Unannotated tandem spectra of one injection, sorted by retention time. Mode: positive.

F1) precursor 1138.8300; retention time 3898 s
[225.0428] 374
[268.9777] 180
[285.0093] 1000
[286.0096] 252
[299.0615] 879
[300.0621] 238
[355.0696] 524
[356.0703] 179
[359.0281] 796
[360.0286] 262

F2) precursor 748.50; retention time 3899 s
[383.0863] 433
[439.1490] 652
[440.1523] 224
[509.2276] 440
[510.2309] 169
[565.2902] 1000
[566.2935] 446
[635.3680] 237
[691.4308] 546
[692.4340] 335

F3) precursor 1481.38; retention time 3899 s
[341.0172] 110
[342.9958] 89
[344.9761] 308
[355.0699] 501
[356.0703] 111
[359.0282] 1000
[360.0285] 208
[361.0262] 66
[415.0364] 105
[418.9951] 161

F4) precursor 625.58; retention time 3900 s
[137.1325] 78
[267.2679] 112
[285.2784] 61
[341.3046] 1000
[342.3079] 250
[607.5657] 399
[608.5693] 208
[609.5720] 50

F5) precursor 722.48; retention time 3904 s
[343.0550] 1000
[344.0582] 231
[345.0534] 67
[469.1961] 759
[470.1992] 277
[471.1980] 86
[595.3370] 362
[596.3406] 154
[597.3394] 57
[722.4822] 54

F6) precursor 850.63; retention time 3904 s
[187.0752] 332
[225.0428] 373
[225.0910] 1000
[233.1752] 340
[237.1270] 366
[285.0089] 449
[299.0612] 548
[317.1889] 815
[355.0701] 633
[359.0291] 472

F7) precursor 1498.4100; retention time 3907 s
[341.0171] 117
[344.9760] 291
[355.0698] 611
[356.0701] 137
[359.0280] 1000
[360.0284] 215
[400.9839] 67
[415.0363] 162
[418.9949] 161
[429.0885] 68

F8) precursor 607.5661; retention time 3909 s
[57.0343] 149
[57.0707] 189
[59.0500] 1000
[71.0863] 219
[81.0705] 98
[85.1018] 137
[87.0447] 166
[89.0604] 79
[95.0860] 135
[117.0913] 123

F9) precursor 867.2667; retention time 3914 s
[167.0555] 173
[223.0637] 942
[224.0643] 190
[225.0427] 1000
[226.0431] 196
[227.0218] 160
[239.0947] 194
[285.0093] 282
[299.0615] 389
[359.0281] 284

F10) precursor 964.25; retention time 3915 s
[225.0429] 409
[237.0793] 133
[239.0950] 355
[285.0094] 532
[299.0616] 1000
[300.0619] 241
[344.9757] 210
[355.0699] 352
[359.0282] 837
[360.0285] 251

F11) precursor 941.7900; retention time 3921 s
[167.0555] 177
[223.0638] 915
[224.0642] 193
[225.0427] 1000
[226.0430] 197
[227.0215] 182
[239.0949] 210
[285.0093] 298
[299.0615] 402
[359.0282] 308

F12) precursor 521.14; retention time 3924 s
[130.1592] 1000
[131.1626] 103
[149.0450] 40
[167.0555] 40
[299.0616] 183
[300.0622] 60
[301.0594] 43
[344.9763] 42

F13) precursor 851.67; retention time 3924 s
[183.0807] 222
[187.0755] 363
[189.1638] 105
[209.0959] 105
[225.0910] 1000
[226.0944] 145
[227.1067] 230
[239.1089] 118
[251.1066] 458
[317.1897] 163

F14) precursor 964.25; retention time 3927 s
[225.0429] 447
[239.0948] 419
[259.2419] 584
[285.0094] 474
[299.0615] 1000
[300.0622] 249
[355.0697] 292
[359.0282] 795
[360.0286] 242
[643.4721] 379

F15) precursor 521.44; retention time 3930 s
[130.1591] 1000
[131.1625] 102
[299.0615] 129
[300.0619] 51

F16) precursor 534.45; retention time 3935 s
[144.1747] 1000
[145.1781] 105
[285.0093] 115
[299.0613] 72
[355.0700] 53

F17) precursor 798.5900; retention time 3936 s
[167.0339] 1000
[168.0375] 89
[175.1329] 309
[227.2007] 190
[233.1741] 129
[299.0614] 77
[563.3755] 79
[679.4642] 80
[795.5444] 181
[796.5480] 983

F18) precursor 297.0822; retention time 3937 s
[130.1592] 1000
[131.1626] 106
[144.1747] 108
[283.0296] 41

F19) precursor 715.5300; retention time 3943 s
[149.0234] 299
[157.1223] 183
[159.1377] 53
[175.1329] 426
[227.2004] 1000
[228.2045] 104
[233.1744] 182
[563.3749] 43

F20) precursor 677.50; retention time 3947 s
[149.0234] 365
[157.1226] 442
[175.1330] 1000
[176.1360] 111
[233.1746] 448
[247.2057] 156
[288.2895] 533
[291.2345] 194
[563.3741] 94
[621.4171] 110

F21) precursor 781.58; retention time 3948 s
[175.1330] 558
[233.1746] 262
[301.1409] 108
[393.2973] 1000
[413.2662] 468
[447.2921] 91
[563.3770] 88
[621.4193] 81
[679.4597] 108
[737.5018] 109

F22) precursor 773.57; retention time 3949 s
[175.1330] 1000
[233.1748] 440
[383.2043] 293
[383.3540] 115
[413.2659] 116
[447.2943] 132
[505.3359] 120
[621.4185] 116
[679.4618] 123
[771.4913] 138

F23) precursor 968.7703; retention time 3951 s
[95.0861] 71
[109.1015] 62
[125.1327] 60
[135.1169] 126
[173.1326] 107
[177.1638] 1000
[178.1672] 116
[189.1638] 511
[190.1671] 74
[259.2419] 217

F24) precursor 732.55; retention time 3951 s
[157.1225] 335
[175.1330] 1000
[176.1360] 98
[179.1070] 213
[184.0734] 625
[233.1746] 404
[255.2319] 118
[320.3309] 169
[340.3577] 307
[341.3583] 95

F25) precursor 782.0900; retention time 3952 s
[175.1329] 477
[233.1746] 217
[393.2971] 1000
[413.2657] 455
[447.2930] 187
[505.3346] 167
[563.3762] 157
[621.4172] 198
[679.4600] 183
[737.5004] 171

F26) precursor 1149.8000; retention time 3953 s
[167.0554] 309
[225.0428] 606
[239.0948] 531
[285.0092] 856
[286.0094] 202
[299.0614] 1000
[300.0620] 301
[355.0696] 374
[359.0281] 728
[360.0282] 243

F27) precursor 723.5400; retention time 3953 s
[157.1224] 406
[175.1330] 1000
[233.1746] 446
[389.2513] 115
[447.2920] 166
[505.3333] 152
[563.3792] 146
[621.4189] 146
[679.4622] 146
[721.4742] 181

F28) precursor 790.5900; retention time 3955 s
[175.1330] 1000
[227.2007] 203
[233.1747] 440
[291.2161] 102
[299.0608] 134
[383.3519] 117
[397.3686] 151
[737.4965] 112
[788.0408] 134
[788.5432] 88

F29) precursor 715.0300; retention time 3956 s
[149.0233] 338
[157.1223] 231
[175.1329] 540
[227.2004] 1000
[233.1746] 252
[447.2927] 66
[505.3347] 74
[563.3757] 68
[621.4166] 70
[679.4612] 71

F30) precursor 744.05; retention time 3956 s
[225.0426] 197
[285.0089] 390
[299.0614] 1000
[300.0620] 532
[301.0590] 349
[344.9747] 195
[355.0694] 332
[359.0281] 500
[360.0286] 279
[361.0256] 232

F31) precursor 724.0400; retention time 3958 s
[157.1223] 452
[175.1330] 1000
[233.1747] 465
[389.2506] 247
[447.2924] 336
[505.3345] 324
[563.3762] 289
[621.4180] 272
[679.4615] 294
[721.4738] 101

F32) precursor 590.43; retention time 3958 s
[175.1329] 1000
[233.1747] 465
[239.0943] 140
[247.2051] 162
[285.0092] 521
[291.2341] 192
[299.0619] 179
[355.0695] 304
[413.2655] 599
[414.2696] 206

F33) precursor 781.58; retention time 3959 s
[175.1329] 539
[233.1747] 269
[301.1416] 92
[393.2971] 1000
[413.2659] 519
[505.3358] 81
[563.3744] 80
[621.4179] 120
[679.4605] 110
[737.4973] 117

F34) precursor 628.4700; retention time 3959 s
[149.0234] 138
[157.1224] 75
[175.1329] 150
[227.2005] 1000
[228.2038] 165
[233.1747] 60

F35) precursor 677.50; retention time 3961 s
[149.0233] 400
[157.1223] 419
[175.1329] 1000
[233.1746] 421
[247.2055] 147
[288.2893] 586
[393.2961] 135
[505.3355] 125
[563.3774] 125
[621.4156] 125

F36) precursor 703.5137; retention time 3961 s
[149.0234] 557
[150.0267] 96
[157.1223] 212
[175.1330] 512
[227.2005] 270
[233.1747] 207
[312.3257] 1000
[313.3290] 257
[563.3785] 98
[679.4594] 107

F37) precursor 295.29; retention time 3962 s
[130.1592] 1000
[131.1625] 70
[144.1747] 107

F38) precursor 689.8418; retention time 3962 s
[149.0233] 895
[157.1222] 400
[167.0340] 123
[175.1329] 1000
[176.1362] 121
[227.2003] 148
[233.1744] 443
[413.2656] 143
[447.2932] 116
[505.3342] 124

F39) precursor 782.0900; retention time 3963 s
[175.1328] 330
[233.1745] 158
[393.2970] 1000
[413.2657] 460
[447.2921] 116
[505.3344] 116
[563.3763] 113
[621.4178] 122
[679.4596] 137
[737.5015] 128

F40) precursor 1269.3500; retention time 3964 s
[221.0843] 268
[225.0428] 788
[239.0948] 725
[285.0092] 606
[299.0615] 1000
[300.0618] 288
[301.0589] 158
[355.0697] 347
[359.0280] 615
[360.0283] 199

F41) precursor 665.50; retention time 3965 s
[149.0449] 142
[157.1223] 162
[175.1329] 394
[225.0426] 168
[233.1742] 171
[239.0948] 151
[285.0093] 203
[299.0612] 140
[359.0280] 1000
[495.2655] 244

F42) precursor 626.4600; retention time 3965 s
[149.0233] 193
[157.1223] 116
[175.1329] 250
[227.2004] 1000
[233.1747] 93
[404.1233] 127
[516.2491] 379

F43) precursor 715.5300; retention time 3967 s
[149.0234] 344
[157.1223] 198
[175.1330] 453
[227.2005] 1000
[228.2040] 113
[233.1747] 207
[447.2926] 95
[563.3770] 79
[621.4179] 81
[679.4603] 78

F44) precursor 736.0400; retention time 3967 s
[157.1223] 410
[174.9923] 125
[175.1329] 1000
[184.0734] 464
[227.2005] 252
[233.1743] 405
[447.2936] 119
[563.3771] 123
[621.4174] 120
[679.4594] 156

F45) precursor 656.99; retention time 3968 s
[149.0235] 168
[157.1224] 416
[175.1330] 1000
[227.2005] 821
[228.2043] 125
[233.1747] 406
[447.2959] 113
[505.3357] 139
[563.3793] 128
[621.4202] 110

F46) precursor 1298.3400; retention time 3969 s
[221.0844] 214
[225.0430] 611
[239.0949] 550
[285.0094] 813
[286.0096] 202
[299.0616] 1000
[300.0619] 283
[355.0699] 360
[359.0282] 752
[360.0284] 253

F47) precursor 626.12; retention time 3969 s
[149.0234] 128
[175.1330] 110
[227.2005] 408
[233.1748] 47
[248.1645] 46
[404.1238] 330
[516.2492] 1000

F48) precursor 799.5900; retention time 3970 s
[167.0340] 1000
[168.0372] 112
[175.1331] 123
[233.1746] 52
[505.3333] 47
[563.3757] 44
[679.4619] 47
[737.5007] 51
[795.5425] 41
[797.5496] 61

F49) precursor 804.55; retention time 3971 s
[175.1331] 71
[189.0161] 57
[227.2003] 47
[301.1408] 292
[302.1439] 64
[413.2661] 1000
[414.2694] 315
[415.2730] 52

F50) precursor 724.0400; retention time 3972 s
[157.1222] 379
[175.1328] 1000
[233.1744] 402
[389.2510] 334
[447.2922] 433
[505.3341] 343
[563.3757] 370
[621.4184] 346
[679.4601] 330
[722.4750] 172

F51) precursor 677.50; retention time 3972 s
[149.0233] 357
[157.1223] 424
[175.1329] 1000
[233.1746] 345
[247.2055] 147
[288.2896] 291
[393.2969] 146
[505.3323] 141
[563.3770] 129
[621.4189] 125

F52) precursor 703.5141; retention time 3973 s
[149.0233] 611
[157.1223] 160
[175.1329] 387
[227.2004] 141
[233.1745] 192
[312.3257] 1000
[313.3289] 267
[447.2927] 111
[621.4177] 132
[679.4600] 116

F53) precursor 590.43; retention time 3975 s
[175.1329] 1000
[176.1362] 83
[233.1746] 331
[247.2052] 116
[285.0083] 129
[291.2332] 202
[301.1411] 152
[355.0683] 107
[413.2659] 690
[414.2675] 203

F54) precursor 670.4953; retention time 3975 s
[149.0234] 1000
[167.0341] 101
[175.1329] 124
[227.2004] 368
[285.0092] 146
[299.0613] 93
[355.0696] 122
[359.0280] 118
[360.0285] 94
[361.0262] 111

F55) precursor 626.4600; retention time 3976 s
[149.0233] 180
[157.1224] 117
[175.1329] 203
[227.2005] 1000
[233.1747] 93
[355.0696] 40
[404.1233] 148
[516.2490] 425

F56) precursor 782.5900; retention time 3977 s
[175.1329] 308
[233.1745] 132
[393.2972] 1000
[394.3008] 183
[413.2659] 465
[505.3343] 141
[563.3761] 135
[621.4187] 136
[679.4596] 139
[737.5021] 128

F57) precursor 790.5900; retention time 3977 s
[175.1329] 1000
[176.1367] 110
[227.2003] 146
[233.1746] 536
[234.1783] 78
[291.2169] 115
[505.3330] 80
[679.4605] 76
[737.5018] 78
[788.0416] 130

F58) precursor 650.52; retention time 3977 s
[135.1168] 350
[175.1331] 223
[177.1637] 803
[189.1637] 311
[259.2418] 616
[261.2575] 479
[269.2261] 226
[363.2888] 652
[391.2834] 493
[650.5214] 1000

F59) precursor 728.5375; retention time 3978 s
[157.1223] 379
[175.1329] 1000
[233.1745] 475
[340.3568] 337
[389.2504] 248
[447.2926] 321
[505.3340] 298
[563.3759] 255
[621.4171] 220
[679.4591] 215

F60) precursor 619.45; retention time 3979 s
[149.0235] 334
[157.1223] 493
[175.1329] 1000
[228.2315] 304
[229.1412] 207
[233.1743] 434
[239.1060] 177
[495.8333] 153
[505.3321] 154
[617.4564] 158

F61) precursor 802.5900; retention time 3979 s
[175.1330] 42
[189.0158] 48
[301.1407] 286
[413.2658] 1000
[414.2690] 222

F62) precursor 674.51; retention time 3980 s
[149.0233] 1000
[150.0267] 110
[167.0338] 91
[175.1328] 71
[227.2003] 293
[228.2036] 62

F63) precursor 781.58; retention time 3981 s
[175.1329] 479
[233.1744] 216
[301.1404] 112
[393.2971] 1000
[413.2659] 489
[447.2922] 102
[505.3348] 105
[563.3763] 107
[679.4594] 131
[737.5026] 107

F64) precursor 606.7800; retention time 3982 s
[130.1591] 123
[133.0860] 606
[149.0234] 141
[157.1223] 522
[175.1328] 1000
[217.1044] 229
[233.1741] 346
[285.0103] 183
[355.0701] 187
[359.0291] 108

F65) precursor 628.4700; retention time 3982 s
[149.0233] 132
[157.1223] 65
[175.1330] 131
[227.2004] 1000
[228.2040] 151
[233.1748] 46
[516.2495] 87

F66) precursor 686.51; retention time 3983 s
[149.0234] 1000
[157.1223] 425
[175.1329] 923
[233.1747] 374
[285.0092] 372
[299.0616] 241
[355.0691] 241
[359.0278] 570
[360.0279] 260
[446.3848] 314

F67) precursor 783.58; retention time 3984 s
[175.1330] 249
[393.2971] 1000
[394.3009] 264
[413.2659] 455
[414.2696] 135
[447.2926] 119
[505.3345] 128
[563.3757] 129
[621.4180] 130
[679.4614] 128

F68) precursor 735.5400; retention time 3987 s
[157.1224] 367
[174.9922] 125
[175.1329] 1000
[184.0733] 748
[227.2000] 231
[233.1745] 400
[447.2939] 120
[505.3383] 109
[621.4174] 115
[679.4650] 109

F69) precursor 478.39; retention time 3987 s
[116.1436] 43
[117.0912] 58
[133.0860] 1000
[134.0892] 89
[149.0233] 766
[167.0337] 123
[177.1121] 181
[223.0630] 46
[227.1998] 175
[299.0603] 68

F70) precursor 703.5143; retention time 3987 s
[149.0233] 687
[157.1224] 134
[175.1329] 374
[227.2005] 129
[233.1746] 171
[312.3257] 1000
[313.3291] 263
[505.3345] 127
[621.4187] 133
[679.4599] 135

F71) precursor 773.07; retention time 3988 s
[175.1329] 1000
[233.1745] 473
[301.1415] 143
[383.2039] 427
[413.2664] 451
[414.2690] 211
[621.4182] 118
[679.4621] 130
[737.5032] 143
[771.4880] 149

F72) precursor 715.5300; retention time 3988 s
[149.0234] 594
[157.1224] 271
[175.1329] 637
[227.2004] 1000
[228.2040] 116
[233.1745] 269
[447.2920] 123
[505.3341] 107
[621.4173] 96
[679.4609] 114

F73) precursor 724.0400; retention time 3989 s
[157.1224] 401
[175.1329] 1000
[233.1746] 449
[389.2513] 324
[447.2923] 478
[505.3344] 388
[563.3757] 373
[621.4188] 390
[679.4614] 309
[721.4736] 126

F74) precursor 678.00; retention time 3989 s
[149.0233] 301
[157.1223] 426
[175.1326] 820
[233.1745] 181
[247.2053] 328
[288.2895] 1000
[393.2978] 390
[447.2912] 284
[495.2641] 349
[563.3763] 330

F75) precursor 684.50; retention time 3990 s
[149.0233] 791
[157.1222] 461
[175.1328] 1000
[233.1748] 444
[285.0095] 354
[299.0611] 243
[355.0702] 267
[359.0280] 548
[446.3841] 517
[460.3578] 315

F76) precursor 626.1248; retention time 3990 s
[149.0233] 302
[157.1223] 105
[175.1329] 222
[227.2004] 1000
[233.1744] 81
[355.0684] 45
[505.3333] 46
[516.2497] 67

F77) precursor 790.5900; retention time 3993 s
[175.1329] 1000
[227.2004] 218
[233.1743] 373
[413.2655] 97
[621.4163] 116
[679.4590] 116
[737.5010] 161
[738.5062] 94
[788.0423] 566
[788.5443] 236

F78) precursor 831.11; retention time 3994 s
[175.1330] 1000
[233.1746] 500
[285.0096] 269
[299.0612] 264
[355.0700] 198
[359.0278] 263
[413.2644] 195
[447.2924] 182
[563.3732] 183
[737.4988] 196

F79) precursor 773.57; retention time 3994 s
[175.1328] 1000
[233.1747] 460
[383.2038] 575
[413.2662] 660
[447.2923] 252
[563.3752] 252
[621.4175] 344
[679.4601] 251
[737.5040] 232
[771.4881] 228

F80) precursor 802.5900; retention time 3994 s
[189.0158] 43
[301.1407] 264
[413.2659] 1000
[414.2692] 191

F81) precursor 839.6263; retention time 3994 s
[117.0913] 1000
[149.0233] 667
[157.1223] 329
[175.1330] 685
[447.2928] 303
[505.3347] 301
[621.4172] 359
[679.4590] 391
[737.5021] 349
[795.5425] 366

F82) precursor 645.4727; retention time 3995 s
[149.0233] 969
[157.1223] 408
[175.1329] 1000
[233.1742] 382
[256.2629] 286
[389.2494] 161
[447.2928] 187
[505.3336] 205
[563.3771] 189
[621.4169] 221

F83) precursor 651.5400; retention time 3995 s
[151.1480] 73
[175.1328] 108
[177.1637] 89
[179.1794] 81
[205.1947] 80
[261.2575] 240
[363.2888] 114
[405.2994] 117
[649.5182] 177
[651.5338] 1000

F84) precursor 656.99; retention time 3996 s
[149.0234] 158
[157.1223] 445
[175.1329] 1000
[176.1364] 116
[227.2005] 870
[228.2040] 119
[233.1746] 446
[447.2927] 145
[505.3337] 148
[621.4178] 152

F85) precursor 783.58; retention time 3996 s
[175.1329] 192
[393.2970] 1000
[394.3009] 269
[413.2657] 451
[447.2926] 152
[505.3347] 138
[563.3762] 142
[621.4181] 147
[679.4589] 154
[737.5011] 131

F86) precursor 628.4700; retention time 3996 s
[149.0233] 273
[157.1223] 98
[175.1328] 195
[227.2003] 1000
[228.2038] 183
[233.1748] 71
[516.2493] 43

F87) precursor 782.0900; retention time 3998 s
[175.1329] 339
[233.1746] 140
[393.2973] 1000
[413.2659] 479
[447.2931] 141
[505.3336] 140
[563.3772] 131
[621.4179] 154
[679.4602] 143
[737.5019] 145

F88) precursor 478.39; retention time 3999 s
[116.1436] 73
[130.1591] 48
[133.0860] 1000
[134.0891] 80
[149.0233] 641
[167.0337] 101
[177.1122] 140
[227.2010] 84

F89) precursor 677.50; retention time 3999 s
[149.0234] 500
[157.1225] 428
[175.1330] 1000
[233.1750] 344
[247.2051] 223
[288.2892] 852
[393.2974] 243
[505.3333] 181
[563.3787] 177
[621.4182] 164

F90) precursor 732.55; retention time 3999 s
[157.1224] 282
[175.1330] 828
[179.1065] 178
[184.0733] 1000
[233.1744] 381
[291.2160] 90
[340.3569] 379
[341.3606] 121
[679.4581] 115
[730.0020] 116

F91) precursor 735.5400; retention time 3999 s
[157.1225] 398
[174.9921] 160
[175.1329] 978
[184.0734] 1000
[227.2007] 244
[233.1747] 409
[447.2938] 174
[563.3757] 181
[621.4173] 155
[679.4597] 218

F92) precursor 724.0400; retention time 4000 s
[157.1223] 436
[175.1329] 1000
[233.1746] 425
[389.2500] 354
[447.2925] 519
[505.3344] 466
[563.3764] 494
[621.4182] 467
[622.4218] 128
[679.4612] 414

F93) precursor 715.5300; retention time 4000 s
[149.0233] 666
[157.1223] 263
[175.1329] 601
[227.2005] 1000
[228.2039] 115
[233.1745] 271
[447.2921] 120
[563.3763] 103
[621.4186] 98
[679.4590] 105

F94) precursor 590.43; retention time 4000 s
[165.0911] 122
[175.1328] 1000
[233.1747] 355
[247.2053] 168
[285.0103] 129
[291.2346] 195
[301.1411] 314
[321.1687] 118
[413.2655] 988
[414.2694] 333

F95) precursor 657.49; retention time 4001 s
[149.0233] 155
[157.1223] 467
[175.1329] 1000
[227.2004] 907
[233.1745] 472
[389.2503] 163
[447.2929] 203
[505.3336] 188
[563.3778] 172
[621.4188] 217

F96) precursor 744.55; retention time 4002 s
[157.1224] 428
[175.1330] 903
[184.0733] 982
[233.1743] 435
[285.0086] 479
[299.0614] 1000
[300.0623] 581
[301.0592] 424
[359.0279] 416
[413.2665] 527

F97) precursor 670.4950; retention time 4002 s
[149.0233] 1000
[167.0338] 97
[175.1330] 87
[227.2004] 392
[285.0092] 48

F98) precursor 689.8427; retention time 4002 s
[149.0234] 1000
[157.1224] 287
[167.0339] 144
[175.1329] 694
[233.1746] 330
[413.2658] 225
[447.2926] 157
[505.3340] 170
[621.4185] 145
[679.4602] 154

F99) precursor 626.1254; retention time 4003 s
[149.0233] 112
[157.1222] 62
[175.1331] 152
[227.2005] 1000
[233.1746] 55

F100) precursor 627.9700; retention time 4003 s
[149.0234] 209
[157.1225] 86
[175.1330] 163
[227.2005] 1000
[228.2041] 160
[233.1747] 60

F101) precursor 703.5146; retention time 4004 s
[149.0234] 593
[157.1224] 154
[175.1330] 371
[233.1746] 159
[312.3258] 1000
[313.3291] 276
[447.2924] 116
[505.3340] 120
[621.4182] 128
[679.4595] 137

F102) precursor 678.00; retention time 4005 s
[149.0234] 315
[157.1224] 442
[175.1329] 1000
[233.1747] 392
[288.2894] 413
[393.2994] 179
[447.2922] 152
[495.2664] 335
[551.3290] 194
[621.4173] 193

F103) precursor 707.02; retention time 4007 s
[149.0233] 288
[157.1224] 440
[159.1378] 98
[175.1329] 1000
[184.0735] 353
[227.2005] 471
[233.1743] 429
[291.2154] 93
[316.3207] 428
[679.4587] 103

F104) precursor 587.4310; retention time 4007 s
[130.1591] 1000
[144.1745] 253
[149.0233] 227
[157.1222] 208
[175.1329] 421
[227.2004] 823
[228.2039] 785
[301.1404] 231
[413.2666] 758
[422.8039] 225

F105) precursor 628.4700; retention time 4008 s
[149.0233] 171
[157.1224] 52
[175.1329] 119
[227.2004] 1000
[228.2038] 187
[233.1747] 47

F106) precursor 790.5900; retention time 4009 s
[175.1329] 1000
[176.1363] 95
[227.2003] 272
[233.1745] 399
[413.2643] 116
[621.4172] 157
[679.4595] 140
[737.5001] 223
[788.0446] 495
[788.5410] 180

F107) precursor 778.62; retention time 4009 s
[167.0338] 755
[175.1328] 1000
[233.1743] 489
[389.2504] 272
[447.2927] 396
[505.3341] 493
[563.3753] 445
[621.4177] 475
[679.4593] 560
[737.5008] 567

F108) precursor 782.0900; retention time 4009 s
[175.1329] 192
[301.1403] 122
[393.2971] 1000
[413.2659] 459
[447.2928] 116
[505.3351] 98
[563.3761] 114
[621.4191] 125
[679.4600] 111
[737.5013] 111

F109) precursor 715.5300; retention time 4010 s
[149.0233] 593
[157.1223] 199
[175.1329] 414
[227.2005] 1000
[228.2037] 143
[233.1748] 174
[447.2927] 97
[563.3745] 89
[621.4184] 88
[679.4598] 96

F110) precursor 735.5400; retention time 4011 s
[157.1223] 306
[175.1329] 818
[184.0733] 1000
[227.2003] 240
[233.1746] 337
[447.2923] 115
[505.3344] 142
[563.3772] 125
[621.4182] 175
[679.4604] 170

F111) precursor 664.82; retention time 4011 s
[149.0235] 179
[157.1223] 422
[175.1329] 1000
[233.1742] 388
[359.0281] 469
[439.2026] 336
[495.2653] 768
[496.2685] 310
[563.3770] 177
[621.4169] 179

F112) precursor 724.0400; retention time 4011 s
[157.1223] 466
[175.1329] 1000
[233.1746] 501
[389.2505] 476
[413.2648] 217
[447.2925] 598
[505.3342] 571
[563.3760] 600
[621.4177] 547
[679.4603] 539

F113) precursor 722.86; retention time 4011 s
[157.1224] 398
[175.1329] 1000
[184.0733] 302
[233.1746] 427
[413.2661] 184
[447.2929] 234
[505.3347] 234
[563.3766] 234
[621.4190] 270
[679.4598] 283

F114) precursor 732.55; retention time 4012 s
[157.1224] 247
[175.1329] 743
[179.1066] 154
[184.0734] 1000
[233.1747] 330
[340.3569] 298
[341.3607] 89
[679.4587] 72
[729.9999] 107
[730.5137] 78

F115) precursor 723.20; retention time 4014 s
[157.1223] 451
[175.1329] 1000
[184.0734] 282
[233.1745] 443
[413.2665] 261
[447.2931] 203
[563.3770] 209
[621.4196] 227
[679.4592] 226
[721.4715] 563

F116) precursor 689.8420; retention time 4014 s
[149.0233] 1000
[157.1223] 366
[175.1329] 905
[233.1745] 416
[389.2508] 189
[413.2661] 352
[447.2929] 238
[505.3346] 220
[621.4175] 194
[679.4595] 196

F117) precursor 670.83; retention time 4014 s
[149.0234] 1000
[167.0340] 102
[175.1330] 78
[227.2004] 714
[285.0094] 45
[389.2504] 45
[447.2924] 56
[505.3340] 49

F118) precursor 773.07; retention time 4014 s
[175.1330] 1000
[233.1747] 467
[301.1408] 150
[383.2036] 490
[413.2658] 581
[414.2693] 184
[505.3348] 147
[679.4588] 165
[737.5021] 163
[771.4879] 212

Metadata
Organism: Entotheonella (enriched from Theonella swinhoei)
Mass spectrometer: Q Exactive
Study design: Extracts of the marine sponge Theonella swinhoei (yellow chemotype) were compared with extracts of Entotheonella-enriched cell fractions obtained by differential centrifugation. The aim was to show which sponge natural products are associated with the Entotheonella symbiont.
Data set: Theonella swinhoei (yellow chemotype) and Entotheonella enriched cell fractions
